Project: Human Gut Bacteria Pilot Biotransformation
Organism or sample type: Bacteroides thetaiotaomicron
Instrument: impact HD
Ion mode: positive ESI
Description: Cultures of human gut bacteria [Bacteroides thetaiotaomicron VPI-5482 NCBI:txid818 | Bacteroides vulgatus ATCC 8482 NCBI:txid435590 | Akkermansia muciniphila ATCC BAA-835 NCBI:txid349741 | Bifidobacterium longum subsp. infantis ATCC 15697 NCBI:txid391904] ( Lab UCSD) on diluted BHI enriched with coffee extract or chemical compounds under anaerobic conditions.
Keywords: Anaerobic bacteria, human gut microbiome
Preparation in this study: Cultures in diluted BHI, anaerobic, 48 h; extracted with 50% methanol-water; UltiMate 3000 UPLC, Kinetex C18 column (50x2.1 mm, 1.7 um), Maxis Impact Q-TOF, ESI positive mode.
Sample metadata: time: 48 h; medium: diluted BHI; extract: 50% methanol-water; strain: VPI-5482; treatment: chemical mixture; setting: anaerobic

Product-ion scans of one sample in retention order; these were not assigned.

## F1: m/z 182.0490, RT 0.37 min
61.9568 [0.08] 90.8963 [0.10] 91.0026 [1.00] 94.9978 [0.39]
98.9239 [0.08] 100.9539 [0.10] 102.9231 [0.08] 107.0008 [0.27]
114.9411 [0.15] 116.8655 [0.32] 117.9294 [0.12] 119.0044 [0.51]
122.9569 [0.25] 123.0011 [0.47] 123.9480 [0.79] 132.8822 [0.13]
134.8791 [0.92] 134.9540 [0.08] 136.0353 [0.67] 138.9772 [0.11]
140.9750 [0.21] 149.9056 [0.10] 150.9138 [0.17] 152.8932 [0.77]
167.9165 [0.11] 167.9497 [0.11] 168.9278 [0.09] 170.9061 [0.12]

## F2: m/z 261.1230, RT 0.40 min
83.9896 [0.08] 84.0276 [0.23] 86.0428 [0.48] 98.9252 [0.66]
101.9021 [0.05] 102.0060 [0.04] 102.9193 [0.05] 116.9406 [0.27]
120.9348 [0.05] 122.9608 [0.04] 123.0006 [0.04] 129.0605 [0.10]
130.0066 [0.13] 130.0446 [0.04] 134.9562 [0.10] 136.0347 [0.11]
138.9767 [0.12] 140.9723 [0.11] 148.0211 [0.09] 152.9688 [0.07]
156.9906 [0.30] 158.9680 [0.09] 165.0181 [0.04] 167.9485 [0.31]
182.9757 [0.52] 185.9619 [0.71] 200.9879 [1.00] 201.9911 [0.05]

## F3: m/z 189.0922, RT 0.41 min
69.0119 [0.10] 70.0060 [0.11] 84.0264 [0.20] 86.0432 [1.00]
87.0466 [0.07] 110.0247 [0.06] 132.9153 [0.06] 141.0634 [0.06]

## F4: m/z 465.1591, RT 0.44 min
72.0218 [0.10] 83.9905 [0.23] 102.0059 [0.18] 104.0054 [0.16]
110.0248 [0.11] 127.0436 [1.00] 129.0582 [0.14] 130.0086 [0.11]
134.0044 [0.70] 145.0591 [0.12] 148.0207 [0.22] 155.0464 [0.11]
171.0425 [0.29] 175.0566 [0.78] 182.0143 [0.11] 187.0737 [0.16]
188.0466 [0.11] 189.0562 [0.18] 203.0520 [0.17] 217.0544 [0.47]
227.0409 [0.23] 233.0672 [0.15] 245.0527 [0.64] 246.0535 [0.13]
247.1067 [0.13] 263.0670 [0.16] 376.1060 [0.10] 394.1251 [0.11]

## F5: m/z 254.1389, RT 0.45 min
70.0070 [0.04] 98.0099 [0.10] 98.9258 [0.14] 110.0234 [0.01]
116.9411 [0.08] 122.0526 [0.03] 125.0276 [0.21] 126.0314 [0.02]
132.9171 [0.03] 134.9550 [0.04] 148.9336 [0.02] 150.9303 [0.05]
152.9702 [0.01] 154.0358 [0.02] 166.9469 [0.01] 167.0831 [0.30]
168.0862 [0.03] 176.9575 [0.02] 192.9308 [0.01] 194.0988 [0.05]
194.9697 [0.04] 195.0827 [1.00] 196.0863 [0.11] 212.9825 [0.01]
254.1386 [0.09]

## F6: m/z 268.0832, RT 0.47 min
84.0275 [0.05] 86.0418 [0.06] 103.0052 [0.03] 104.9161 [0.02]
107.0106 [0.02] 110.0243 [0.07] 118.9899 [0.03] 120.0364 [0.21]
121.0385 [0.02] 129.0613 [0.03] 132.9164 [0.05] 136.0211 [1.00]
137.0238 [0.07] 142.9138 [0.03] 146.9371 [0.02] 148.9342 [0.21]
150.9139 [0.08] 150.9304 [0.10] 166.9467 [0.16] 168.9305 [0.04]
177.9068 [0.04] 190.0898 [0.02] 190.9345 [0.02] 192.9329 [0.23]
193.0682 [0.02] 195.9191 [0.06] 208.9456 [0.03] 210.9439 [0.25]

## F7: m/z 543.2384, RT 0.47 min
70.0049 [0.11] 86.0066 [0.10] 127.0437 [0.40] 128.0462 [0.09]
129.0603 [0.27] 139.0454 [0.08] 143.0412 [0.16] 155.0440 [0.58]
159.0418 [0.10] 171.0433 [0.22] 187.0388 [0.07] 187.0758 [1.00]
188.0756 [0.09] 227.0765 [0.08] 240.1075 [0.15] 244.1051 [0.25]
245.0892 [0.37] 268.1083 [0.12] 297.1390 [0.10] 302.1174 [0.31]
339.1595 [0.07] 357.1644 [0.65] 358.1654 [0.17] 366.2094 [0.09]
374.1905 [0.22] 387.1794 [0.08] 523.2518 [0.09] 541.2581 [0.40]

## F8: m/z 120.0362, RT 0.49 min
76.9824 [0.09] 79.9964 [0.04] 80.9816 [0.04] 91.0020 [0.34]
92.0053 [0.07] 93.0070 [0.04] 94.9602 [0.03] 94.9976 [0.11]
95.9561 [0.02] 101.9967 [0.13] 103.0052 [1.00] 104.0097 [0.12]
104.9967 [0.25] 118.0206 [0.07] 120.0368 [0.08]

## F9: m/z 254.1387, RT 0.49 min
70.0069 [0.03] 98.0100 [0.10] 98.9253 [0.25] 110.0250 [0.03]
116.9405 [0.13] 122.0514 [0.03] 125.0274 [0.17] 132.9161 [0.10]
134.9545 [0.08] 136.0217 [0.02] 148.9334 [0.04] 150.9308 [0.08]
152.9704 [0.03] 154.0365 [0.02] 166.9483 [0.01] 167.0828 [0.30]
168.0854 [0.02] 168.9447 [0.02] 176.9558 [0.04] 192.9336 [0.01]
194.0985 [0.05] 194.9701 [0.09] 195.0825 [1.00] 196.0868 [0.08]
197.0988 [0.02] 210.9444 [0.03] 212.9814 [0.01] 254.1391 [0.09]

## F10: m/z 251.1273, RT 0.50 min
81.9974 [0.04] 84.0268 [0.04] 86.0428 [0.04] 90.8947 [0.04]
92.9933 [0.04] 98.0092 [0.10] 98.9256 [0.15] 110.0241 [0.51]
116.9400 [0.11] 120.0350 [0.04] 122.0540 [0.05] 125.0275 [0.23]
132.9172 [0.13] 134.9544 [0.04] 136.0221 [0.12] 142.9156 [0.05]
148.9337 [0.15] 149.9240 [0.04] 150.9311 [0.15] 166.0289 [0.04]
166.9481 [0.10] 167.0826 [0.31] 178.1006 [0.13] 192.9317 [0.13]
195.0824 [1.00] 210.9438 [0.13] 223.1298 [0.04] 251.1288 [0.14]

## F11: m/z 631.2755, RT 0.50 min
129.0599 [0.08] 166.0186 [0.15] 181.0628 [0.04] 199.0772 [0.19]
200.0858 [0.02] 209.0644 [0.04] 222.0955 [0.03] 224.1136 [0.02]
227.0790 [0.03] 240.1123 [0.05] 245.0692 [0.02] 263.0841 [1.00]
264.0871 [0.13] 265.0867 [0.06] 351.1511 [0.03] 352.1639 [0.02]
369.1651 [0.08] 374.1257 [0.06] 392.1317 [0.02] 438.2287 [0.02]
444.2104 [0.03] 466.2251 [0.02] 470.2197 [0.02] 471.2245 [0.02]
567.2692 [0.03] 613.2670 [0.02] 629.2679 [0.02] 631.2768 [0.38]

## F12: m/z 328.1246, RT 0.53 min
91.0032 [0.12] 103.0048 [0.10] 105.0212 [0.14] 120.0361 [0.80]
126.9961 [0.12] 127.0436 [0.20] 131.0057 [0.11] 132.0386 [0.81]
132.9157 [0.11] 143.0177 [0.17] 144.0412 [0.17] 150.9306 [0.13]
155.0437 [0.16] 156.0438 [0.11] 161.0334 [0.22] 162.0545 [0.16]
166.0522 [0.18] 178.0534 [0.16] 186.0597 [0.10] 192.9316 [0.49]
210.9440 [0.62] 244.0726 [0.12] 246.0892 [0.25] 251.9534 [0.18]
264.1021 [1.00] 265.1048 [0.18] 292.0998 [0.58] 310.1113 [0.27]

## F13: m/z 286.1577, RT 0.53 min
70.0072 [0.13] 71.0103 [0.01] 72.0224 [0.17] 84.0285 [0.04]
110.0246 [0.01] 115.0419 [0.01] 116.0249 [1.00] 117.0304 [0.06]
119.0048 [0.01] 125.0289 [0.01] 132.9151 [0.01] 139.0123 [0.01]
141.0614 [0.02] 143.0780 [0.11] 152.9525 [0.02] 153.0270 [0.02]
163.0520 [0.01] 170.9225 [0.03] 171.0799 [0.04] 175.0864 [0.02]
181.0652 [0.09] 187.0762 [0.30] 189.0941 [0.02] 209.0999 [0.01]
211.0800 [0.03] 211.1187 [0.01] 229.0798 [0.04] 258.1420 [0.01]

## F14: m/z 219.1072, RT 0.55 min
72.0220 [0.03] 86.0421 [0.20] 98.9256 [1.00] 99.9307 [0.04]
107.0014 [0.07] 110.0231 [0.06] 116.9404 [0.56] 122.9389 [0.03]
126.9195 [0.03] 127.9248 [0.03] 130.0259 [0.04] 132.0020 [0.05]
132.0580 [0.08] 132.9158 [0.04] 134.9552 [0.39] 140.9567 [0.05]
142.9505 [0.08] 143.9451 [0.06] 144.9304 [0.03] 145.9386 [0.18]
151.9318 [0.03] 152.9684 [0.11] 158.0226 [0.04] 158.9706 [0.16]
160.9668 [0.51] 163.9554 [0.06] 178.9805 [0.05] 205.9541 [0.03]

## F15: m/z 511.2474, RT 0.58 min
70.0073 [0.17] 126.9942 [0.03] 127.0437 [1.00] 128.0483 [0.09]
129.0592 [0.08] 145.0582 [0.03] 155.0440 [0.70] 156.0500 [0.08]
157.0604 [0.03] 171.0410 [0.08] 187.0759 [0.33] 188.0761 [0.03]
228.0699 [0.05] 230.1110 [0.03] 240.1092 [0.03] 242.1231 [0.02]
244.1028 [0.08] 250.0950 [0.04] 268.1078 [0.23] 299.1546 [0.03]
325.1349 [0.18] 357.1642 [0.40] 358.1637 [0.05] 422.1951 [0.04]
454.2229 [0.30] 455.2206 [0.03] 456.2222 [0.03] 511.2461 [0.21]

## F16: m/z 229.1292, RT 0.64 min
70.0067 [1.00] 71.0068 [0.05] 83.9904 [0.04] 84.0276 [0.03]
86.0432 [0.08] 98.9255 [0.06] 105.0210 [0.03] 116.9418 [0.03]
125.0278 [0.14] 129.0605 [0.07] 134.9432 [0.03] 146.9373 [0.04]
150.9342 [0.03] 154.0570 [0.03] 168.8880 [0.03] 181.0656 [0.23]
183.1170 [0.05] 229.1313 [0.06]

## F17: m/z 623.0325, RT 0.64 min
289.9245 [0.04] 331.9384 [0.07] 351.9454 [0.07] 353.9411 [0.04]
393.9607 [0.14] 413.9680 [0.10] 415.9622 [0.11] 455.9808 [0.12]
475.9890 [0.17] 477.9820 [0.31] 540.0027 [0.79] 541.0042 [0.07]
558.0154 [0.29] 559.0156 [0.04] 623.0320 [1.00]

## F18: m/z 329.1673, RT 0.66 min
84.0269 [0.31] 86.0434 [0.09] 98.9255 [0.12] 110.0242 [0.52]
116.0245 [0.20] 120.0373 [0.10] 127.0437 [0.22] 129.0601 [0.09]
132.9163 [0.18] 141.0621 [0.33] 148.9337 [0.12] 149.0218 [0.32]
150.9310 [0.14] 169.0633 [0.19] 170.8794 [0.08] 176.9571 [0.11]
186.0912 [0.47] 188.8933 [0.24] 191.9427 [0.10] 192.9308 [0.64]
194.9700 [0.13] 209.9548 [0.08] 210.9440 [1.00] 211.9465 [0.08]
227.0864 [0.11] 246.0893 [0.08] 251.9522 [0.28] 264.1017 [0.19]

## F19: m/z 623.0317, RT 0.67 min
289.9243 [0.05] 331.9379 [0.10] 351.9469 [0.06] 353.9420 [0.04]
393.9606 [0.18] 413.9670 [0.13] 415.9629 [0.14] 455.9784 [0.14]
457.9767 [0.06] 475.9879 [0.18] 477.9827 [0.31] 478.9807 [0.04]
540.0036 [0.79] 541.0056 [0.10] 558.0133 [0.29] 559.0148 [0.04]
623.0327 [1.00]

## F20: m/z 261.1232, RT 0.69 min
70.0071 [0.03] 83.9902 [0.33] 84.0259 [0.06] 86.0430 [0.30]
98.9256 [1.00] 99.9304 [0.03] 102.0048 [0.09] 110.0237 [0.05]
116.9403 [0.39] 120.9349 [0.03] 129.0232 [0.03] 129.0592 [0.05]
132.0606 [0.08] 134.9547 [0.24] 138.9754 [0.07] 140.9746 [0.08]
143.0793 [0.05] 152.9695 [0.16] 156.9908 [0.14] 158.9655 [0.08]
167.9489 [0.10] 176.9723 [0.08] 182.9745 [0.29] 185.9613 [0.33]
194.9890 [0.06] 197.0987 [0.06] 200.9534 [0.06] 200.9881 [0.45]

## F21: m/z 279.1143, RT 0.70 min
70.0067 [0.06] 91.0022 [0.18] 92.0061 [0.01] 98.9255 [0.10]
107.0005 [0.01] 114.0084 [0.02] 116.0251 [0.25] 116.9403 [0.05]
117.0274 [0.02] 118.0195 [0.02] 119.0045 [0.17] 120.0074 [0.02]
120.0364 [0.01] 134.9554 [0.04] 136.0347 [1.00] 137.0377 [0.09]
147.0049 [0.02] 152.9704 [0.01] 176.9720 [0.01] 194.9840 [0.01]

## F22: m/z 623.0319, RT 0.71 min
289.9234 [0.06] 331.9382 [0.07] 351.9454 [0.06] 393.9592 [0.13]
413.9671 [0.11] 415.9620 [0.09] 455.9808 [0.14] 457.9765 [0.05]
475.9862 [0.16] 477.9838 [0.28] 540.0025 [0.75] 541.0053 [0.08]
558.0134 [0.27] 623.0319 [1.00]

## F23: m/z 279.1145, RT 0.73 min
70.0072 [0.06] 84.0276 [0.01] 91.0024 [0.16] 92.0061 [0.01]
98.9257 [0.17] 107.0023 [0.02] 114.0094 [0.02] 116.0249 [0.26]
116.9411 [0.09] 117.0272 [0.02] 118.0219 [0.03] 119.0041 [0.20]
120.0070 [0.01] 120.0361 [0.03] 134.9550 [0.04] 136.0348 [1.00]
137.0377 [0.08] 147.0059 [0.01] 152.9699 [0.03] 176.9590 [0.01]
176.9716 [0.01] 194.9701 [0.02]

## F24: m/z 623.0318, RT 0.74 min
331.9393 [0.05] 351.9464 [0.05] 393.9614 [0.15] 413.9691 [0.09]
415.9635 [0.09] 455.9812 [0.11] 457.9767 [0.04] 475.9878 [0.16]
477.9833 [0.27] 540.0034 [0.73] 541.0056 [0.08] 558.0140 [0.23]
559.0157 [0.03] 623.0322 [1.00]

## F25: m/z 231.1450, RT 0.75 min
69.0088 [0.05] 70.0070 [0.48] 72.0232 [0.10] 74.8742 [0.02]
86.0433 [1.00] 87.0457 [0.06] 90.8946 [0.05] 116.8789 [0.02]
130.9201 [0.03] 131.9067 [0.02] 132.9166 [0.18] 142.9143 [0.08]
146.9350 [0.03] 147.0343 [0.02] 148.9337 [0.13] 149.9239 [0.03]
150.9322 [0.24] 155.0454 [0.02] 166.9500 [0.05] 167.9339 [0.06]
168.9454 [0.04] 170.9208 [0.02] 171.0005 [0.02] 172.9195 [0.03]
190.9351 [0.03] 192.9271 [0.05] 193.9227 [0.02] 210.9423 [0.08]

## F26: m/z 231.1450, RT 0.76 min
69.0114 [0.12] 70.0067 [0.76] 71.0098 [0.06] 72.0235 [0.06]
74.8734 [0.02] 76.8722 [0.02] 84.0261 [0.04] 86.0431 [1.00]
87.0465 [0.05] 95.0135 [0.02] 98.9244 [0.02] 116.9402 [0.03]
118.0420 [0.02] 130.9212 [0.02] 132.9173 [0.16] 142.9151 [0.04]
148.9345 [0.16] 149.9203 [0.02] 150.9311 [0.26] 154.9055 [0.02]
164.9519 [0.03] 166.9485 [0.04] 168.9445 [0.04] 188.8967 [0.02]
192.9315 [0.04] 210.9391 [0.03] 229.1282 [0.03]

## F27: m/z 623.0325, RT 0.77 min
289.9237 [0.04] 331.9384 [0.09] 351.9497 [0.05] 353.9427 [0.04]
393.9609 [0.15] 413.9686 [0.10] 415.9638 [0.09] 455.9801 [0.11]
457.9760 [0.04] 475.9873 [0.18] 477.9847 [0.27] 478.9800 [0.04]
540.0031 [0.82] 541.0073 [0.10] 558.0150 [0.27] 623.0320 [1.00]

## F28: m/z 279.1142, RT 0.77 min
70.0067 [0.10] 86.0441 [0.03] 91.0027 [0.32] 92.0015 [0.02]
98.9254 [0.69] 103.0060 [0.03] 110.0226 [0.04] 116.0248 [0.30]
116.9407 [0.49] 119.0049 [0.17] 120.0360 [0.17] 129.0607 [0.05]
132.0234 [0.02] 134.9548 [0.15] 136.0347 [1.00] 137.0410 [0.09]
143.0419 [0.03] 143.0794 [0.03] 150.9302 [0.02] 152.9690 [0.08]
158.9601 [0.05] 174.9967 [0.02] 176.9548 [0.11] 191.0567 [0.02]
194.9689 [0.21] 200.0334 [0.03] 212.9859 [0.04] 262.0865 [0.02]

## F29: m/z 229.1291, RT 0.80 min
67.9895 [0.06] 69.0102 [0.10] 70.0070 [1.00] 71.0095 [0.07]
72.0235 [0.06] 84.0265 [0.07] 84.9876 [0.09] 86.0422 [0.54]
87.0477 [0.08] 113.0628 [0.34] 116.0247 [0.12] 116.9400 [0.06]
118.0380 [0.05] 140.9157 [0.05] 141.0639 [0.39] 148.9337 [0.06]
169.0629 [0.15] 183.1155 [0.05] 211.0789 [0.04] 229.1294 [0.06]

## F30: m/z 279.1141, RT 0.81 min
70.0061 [0.08] 71.0122 [0.02] 84.0302 [0.03] 91.0022 [0.27]
98.9257 [0.87] 116.0249 [0.34] 116.9405 [0.48] 117.0268 [0.04]
117.9419 [0.03] 118.0196 [0.05] 119.0040 [0.28] 120.0366 [0.05]
129.0604 [0.03] 134.9557 [0.31] 136.0347 [1.00] 137.0399 [0.15]
146.0220 [0.03] 147.0042 [0.03] 152.9694 [0.12] 158.9595 [0.05]
176.9565 [0.06] 176.9708 [0.06] 177.0051 [0.02] 191.0554 [0.03]
194.9698 [0.19] 212.9835 [0.04] 221.0865 [0.02] 251.0492 [0.02]

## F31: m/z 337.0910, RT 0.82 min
83.9902 [0.09] 86.0437 [0.08] 98.9264 [0.09] 101.9011 [0.48]
102.0058 [0.07] 112.0401 [0.06] 116.9408 [0.09] 119.9150 [0.18]
120.0366 [0.21] 130.0082 [0.12] 137.9315 [0.06] 155.9428 [0.10]
157.0707 [0.04] 179.9312 [0.62] 180.9315 [0.05] 194.9685 [0.06]
196.9649 [0.04] 197.9447 [1.00] 199.0770 [0.07] 215.9567 [0.62]
217.9518 [0.07] 227.0764 [0.05] 241.1069 [0.14] 258.1352 [0.14]
269.1028 [0.06] 286.1347 [0.11] 292.9668 [0.11] 337.0887 [0.06]

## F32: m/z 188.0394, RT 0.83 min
91.0022 [0.21] 103.0069 [0.02] 115.0085 [0.38] 116.0136 [0.07]
117.0135 [0.17] 118.0201 [1.00] 118.9832 [0.01] 119.0236 [0.09]
120.9630 [0.01] 128.0064 [0.02] 132.0394 [0.01] 138.9791 [0.02]
140.0062 [0.02] 141.0164 [0.03] 142.0254 [0.27] 143.0331 [0.83]
144.0406 [0.32] 145.0431 [0.01] 146.0212 [0.32] 147.0254 [0.04]
155.0243 [0.04] 170.0252 [0.07] 171.0278 [0.01] 180.9957 [0.01]
188.0383 [0.01]

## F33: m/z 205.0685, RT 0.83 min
91.0022 [0.07] 103.0053 [0.01] 115.0087 [0.19] 116.0140 [0.02]
117.0137 [0.14] 118.0201 [1.00] 119.0236 [0.08] 127.0097 [0.01]
130.0230 [0.20] 131.0292 [0.03] 132.0390 [0.33] 133.0425 [0.02]
142.0253 [0.27] 143.0332 [0.51] 144.0061 [0.02] 144.0412 [0.49]
145.0448 [0.05] 146.0211 [0.96] 147.0243 [0.09] 155.0240 [0.03]
159.0549 [0.16] 160.0400 [0.03] 160.0575 [0.02] 160.9659 [0.01]
170.0254 [0.19] 171.0289 [0.02] 188.0391 [0.15] 189.0438 [0.02]

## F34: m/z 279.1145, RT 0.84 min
70.0062 [0.04] 84.0251 [0.03] 91.0024 [0.20] 92.0054 [0.02]
98.9256 [0.59] 114.0092 [0.03] 116.0253 [0.21] 116.9403 [0.31]
117.0278 [0.04] 118.0208 [0.10] 119.0045 [0.18] 120.0357 [0.04]
132.0404 [0.03] 134.9551 [0.18] 136.0344 [1.00] 137.0390 [0.04]
144.0424 [0.08] 146.0206 [0.24] 147.0070 [0.02] 152.9694 [0.04]
158.9620 [0.05] 159.0554 [0.04] 170.0236 [0.05] 176.9573 [0.11]
188.0393 [0.27] 191.0542 [0.03] 194.9721 [0.08] 212.9821 [0.04]

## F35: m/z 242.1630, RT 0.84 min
84.0267 [0.13] 84.9863 [0.08] 86.0427 [0.07] 96.0305 [0.08]
98.9253 [1.00] 101.9006 [0.08] 112.0301 [0.07] 112.9891 [0.10]
113.0602 [0.08] 113.9969 [0.07] 116.9405 [0.54] 134.9538 [0.21]
138.9737 [0.07] 139.9639 [0.06] 141.0616 [0.28] 152.1037 [0.09]
152.9700 [0.15] 156.9926 [0.10] 162.9834 [0.06] 167.9450 [0.14]
170.0720 [0.07] 182.9734 [0.21] 185.9632 [0.20] 197.1364 [0.18]
200.9568 [0.05] 200.9858 [0.23] 225.1336 [0.18] 226.1345 [0.05]

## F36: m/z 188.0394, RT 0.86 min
89.9937 [0.01] 91.0028 [0.22] 92.0086 [0.04] 103.0051 [0.03]
115.0084 [0.40] 116.0144 [0.06] 117.0129 [0.22] 118.0201 [1.00]
119.0248 [0.05] 120.9650 [0.03] 127.0104 [0.01] 128.0062 [0.02]
129.0190 [0.01] 132.0387 [0.02] 138.9785 [0.02] 140.0105 [0.03]
141.0174 [0.02] 142.0254 [0.28] 143.0332 [0.76] 144.0045 [0.01]
144.0403 [0.29] 144.9664 [0.01] 145.0464 [0.02] 146.0211 [0.35]
147.0241 [0.03] 155.0236 [0.03] 170.0264 [0.11] 188.0377 [0.03]

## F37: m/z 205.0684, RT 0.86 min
91.0022 [0.09] 103.0060 [0.02] 115.0088 [0.21] 116.0111 [0.04]
117.0131 [0.15] 118.0201 [1.00] 119.0238 [0.08] 128.0088 [0.02]
130.0230 [0.21] 131.0276 [0.03] 132.0391 [0.30] 133.0419 [0.03]
140.0094 [0.02] 142.0257 [0.23] 143.0334 [0.53] 144.0065 [0.01]
144.0408 [0.44] 145.0450 [0.04] 146.0213 [0.88] 147.0239 [0.08]
155.0237 [0.03] 159.0556 [0.16] 160.0411 [0.02] 160.0572 [0.01]
160.9675 [0.01] 170.0254 [0.20] 188.0389 [0.14] 189.0415 [0.02]

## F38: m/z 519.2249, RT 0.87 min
83.9898 [0.15] 84.0267 [0.03] 86.0435 [0.15] 102.0062 [0.30]
129.0240 [0.04] 130.0072 [0.15] 141.0262 [0.04] 148.0218 [0.20]
167.0464 [0.05] 170.0842 [0.05] 188.0400 [0.31] 195.0452 [0.04]
197.0989 [0.42] 206.0728 [0.04] 213.0596 [0.05] 215.1119 [1.00]
216.1140 [0.13] 225.0981 [0.15] 226.1006 [0.03] 241.0578 [0.36]
242.0627 [0.04] 243.1103 [0.34] 244.1124 [0.04] 259.0705 [0.65]
260.0733 [0.10] 277.0843 [0.14] 354.1576 [0.05] 372.1631 [0.03]

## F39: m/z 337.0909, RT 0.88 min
98.9248 [0.04] 101.9008 [0.35] 102.0054 [0.05] 119.9159 [0.24]
120.0353 [0.07] 132.0245 [0.04] 134.9547 [0.04] 137.9294 [0.11]
155.9422 [0.08] 178.9532 [0.04] 179.9311 [0.44] 180.9375 [0.05]
194.9690 [0.07] 197.1011 [0.04] 197.9443 [1.00] 198.9585 [0.05]
199.9428 [0.06] 215.9569 [0.77] 216.9614 [0.07] 217.9548 [0.05]
241.1074 [0.04] 257.9567 [0.05] 258.1342 [0.09] 274.9501 [0.08]
275.9704 [0.04] 286.1345 [0.06] 292.9686 [0.15] 337.0932 [0.06]

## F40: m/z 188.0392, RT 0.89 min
88.9890 [0.03] 91.0017 [0.13] 98.9270 [0.03] 115.0087 [0.37]
116.0142 [0.06] 117.0140 [0.15] 118.0204 [1.00] 118.9534 [0.03]
119.0252 [0.10] 120.9630 [0.09] 128.0068 [0.03] 130.0232 [0.03]
132.9181 [0.03] 138.9754 [0.05] 140.9742 [0.03] 142.0251 [0.20]
143.0331 [0.83] 144.0413 [0.26] 145.0451 [0.03] 146.0213 [0.26]
147.0233 [0.03] 148.9370 [0.03] 155.0268 [0.04] 162.9814 [0.03]
170.0252 [0.12] 171.0314 [0.02] 180.9951 [0.03]

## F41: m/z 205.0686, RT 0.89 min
91.0026 [0.09] 102.9189 [0.03] 103.0059 [0.02] 115.0084 [0.27]
116.0111 [0.04] 117.0133 [0.16] 118.0199 [0.99] 119.0235 [0.10]
130.0223 [0.24] 131.0287 [0.04] 132.0387 [0.31] 133.0430 [0.03]
140.0090 [0.02] 142.0262 [0.26] 143.0327 [0.50] 144.0407 [0.53]
145.0453 [0.05] 146.0206 [1.00] 147.0237 [0.09] 155.0229 [0.05]
159.0554 [0.15] 160.0399 [0.03] 160.9659 [0.04] 162.9830 [0.04]
170.0252 [0.19] 171.0277 [0.03] 180.9950 [0.03] 188.0383 [0.14]

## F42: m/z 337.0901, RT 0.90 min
70.0070 [0.08] 83.9904 [0.09] 98.9262 [0.19] 101.9012 [0.54]
116.9412 [0.11] 119.9149 [0.26] 120.0379 [0.15] 132.0284 [0.08]
134.9567 [0.05] 137.9301 [0.14] 148.0208 [0.05] 155.9457 [0.10]
176.9571 [0.04] 179.9319 [0.52] 194.9750 [0.05] 196.9732 [0.04]
197.9450 [1.00] 198.9466 [0.08] 199.9430 [0.12] 215.9581 [0.98]
216.9666 [0.08] 217.9584 [0.07] 252.9466 [0.05] 257.9557 [0.06]
258.1340 [0.05] 274.9525 [0.07] 286.1324 [0.05] 292.9683 [0.13]

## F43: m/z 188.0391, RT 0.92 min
78.9419 [0.06] 84.0262 [0.06] 88.8989 [0.10] 91.0024 [0.35]
102.9527 [0.08] 115.0078 [0.52] 116.0149 [0.12] 117.0114 [0.06]
118.0203 [1.00] 120.9609 [0.13] 138.9764 [0.18] 140.9762 [0.06]
142.0260 [0.23] 143.0332 [0.74] 144.0406 [0.46] 144.9662 [0.07]
145.9789 [0.05] 146.0206 [0.52] 147.0242 [0.10] 155.0223 [0.06]
162.9817 [0.10] 170.0246 [0.07] 180.9988 [0.09]

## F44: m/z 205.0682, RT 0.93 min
91.0020 [0.09] 102.9201 [0.03] 115.0081 [0.25] 117.0148 [0.18]
118.0203 [1.00] 118.9775 [0.04] 119.0238 [0.07] 120.9632 [0.04]
130.0219 [0.21] 132.0380 [0.23] 138.9777 [0.03] 140.9737 [0.04]
142.0250 [0.28] 143.0335 [0.48] 144.0071 [0.03] 144.0417 [0.53]
145.0454 [0.07] 145.9407 [0.04] 146.0208 [0.82] 147.0246 [0.08]
159.0553 [0.14] 160.0404 [0.06] 160.9685 [0.11] 162.9836 [0.07]
163.9944 [0.04] 170.0243 [0.23] 180.9977 [0.06] 188.0410 [0.08]

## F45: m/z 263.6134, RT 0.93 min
83.0055 [0.02] 83.9903 [0.30] 84.9947 [0.02] 86.0435 [0.07]
95.9943 [0.02] 110.0244 [1.00] 111.0276 [0.09] 138.0253 [0.06]
141.0269 [0.04] 143.0787 [0.14] 156.0389 [0.06] 162.9810 [0.03]
166.0252 [0.07] 178.1005 [0.02] 180.9981 [0.02] 181.0731 [0.03]
182.9751 [0.03] 200.9887 [0.06] 205.9551 [0.02] 209.0753 [0.10]
210.0611 [0.02] 223.1293 [0.03] 227.0870 [0.37] 228.0916 [0.05]
233.1145 [0.03] 234.0993 [0.05] 245.1164 [0.02] 251.1304 [0.03]

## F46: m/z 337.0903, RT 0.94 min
70.0072 [0.09] 84.0305 [0.05] 98.9262 [0.08] 101.9005 [0.61]
102.0053 [0.08] 116.9410 [0.06] 119.9161 [0.21] 120.0368 [0.23]
132.0242 [0.05] 134.9562 [0.05] 137.9311 [0.10] 155.9455 [0.06]
164.9059 [0.05] 166.0483 [0.09] 176.9553 [0.05] 179.9316 [0.56]
181.9291 [0.05] 182.9219 [0.05] 189.0898 [0.05] 194.9693 [0.08]
197.9451 [0.91] 198.9471 [0.05] 199.9477 [0.07] 200.9347 [0.05]
215.9583 [1.00] 257.9551 [0.13] 274.9551 [0.09] 292.9692 [0.22]

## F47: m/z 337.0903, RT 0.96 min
98.9265 [0.35] 101.8999 [0.44] 119.9166 [0.14] 120.0369 [0.20]
129.0595 [0.09] 134.9553 [0.06] 137.9292 [0.12] 150.9253 [0.05]
152.9707 [0.04] 155.9408 [0.05] 157.0729 [0.05] 164.9041 [0.04]
177.0698 [0.05] 178.9556 [0.05] 179.9304 [0.50] 180.9475 [0.05]
182.9182 [0.05] 194.9709 [0.06] 196.9650 [0.04] 197.9436 [1.00]
198.9502 [0.06] 199.9405 [0.05] 215.9570 [0.96] 256.9431 [0.08]
257.9577 [0.05] 274.9565 [0.11] 292.9684 [0.20] 337.0919 [0.22]

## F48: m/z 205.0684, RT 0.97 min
91.0027 [0.13] 100.9675 [0.03] 102.9481 [0.04] 115.0083 [0.11]
116.0098 [0.05] 117.0220 [0.10] 118.0200 [1.00] 118.9749 [0.03]
119.0217 [0.08] 120.9622 [0.03] 130.0225 [0.28] 132.0399 [0.39]
133.0439 [0.04] 140.9740 [0.06] 142.0251 [0.26] 143.0331 [0.44]
144.0410 [0.52] 145.0460 [0.08] 145.9400 [0.05] 146.0218 [0.98]
147.0244 [0.11] 159.0564 [0.12] 160.0403 [0.04] 160.9646 [0.10]
162.9812 [0.08] 163.9913 [0.05] 170.0264 [0.20] 188.0404 [0.14]

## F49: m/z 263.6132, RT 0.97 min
70.0065 [0.04] 83.0065 [0.09] 83.9901 [0.41] 84.9925 [0.05]
86.0440 [0.18] 98.9252 [0.06] 102.9187 [0.11] 110.0242 [1.00]
111.0293 [0.08] 116.9405 [0.06] 122.0276 [0.06] 129.0592 [0.08]
141.0251 [0.07] 143.0771 [0.10] 156.0403 [0.09] 162.9797 [0.07]
180.9967 [0.07] 182.9747 [0.07] 183.9784 [0.06] 185.9580 [0.07]
200.9509 [0.04] 200.9878 [0.08] 202.9827 [0.08] 203.9669 [0.05]
209.0743 [0.14] 223.1245 [0.05] 227.0886 [0.55] 251.1261 [0.04]

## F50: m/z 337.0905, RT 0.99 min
70.0071 [0.04] 84.0261 [0.04] 98.9259 [0.13] 101.9004 [0.55]
119.9148 [0.17] 120.0366 [0.20] 129.0597 [0.05] 132.0232 [0.07]
137.9296 [0.09] 155.9434 [0.07] 164.9005 [0.05] 175.0916 [0.04]
176.9566 [0.06] 177.0691 [0.07] 179.9308 [0.55] 180.9516 [0.04]
182.9204 [0.05] 197.9444 [0.86] 198.9474 [0.05] 199.9378 [0.06]
212.9855 [0.05] 215.9573 [1.00] 216.9616 [0.05] 217.9545 [0.04]
257.9562 [0.05] 274.9567 [0.07] 292.9691 [0.17] 337.0885 [0.15]

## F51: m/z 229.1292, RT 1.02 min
69.0098 [0.04] 70.0069 [0.38] 72.0227 [0.06] 83.9907 [0.11]
84.0265 [0.06] 86.0039 [0.05] 86.0440 [0.38] 104.9906 [0.07]
110.0269 [0.04] 116.0248 [1.00] 130.9210 [0.07] 150.9305 [0.06]
171.8717 [0.06] 176.0862 [0.04] 188.9839 [0.05]
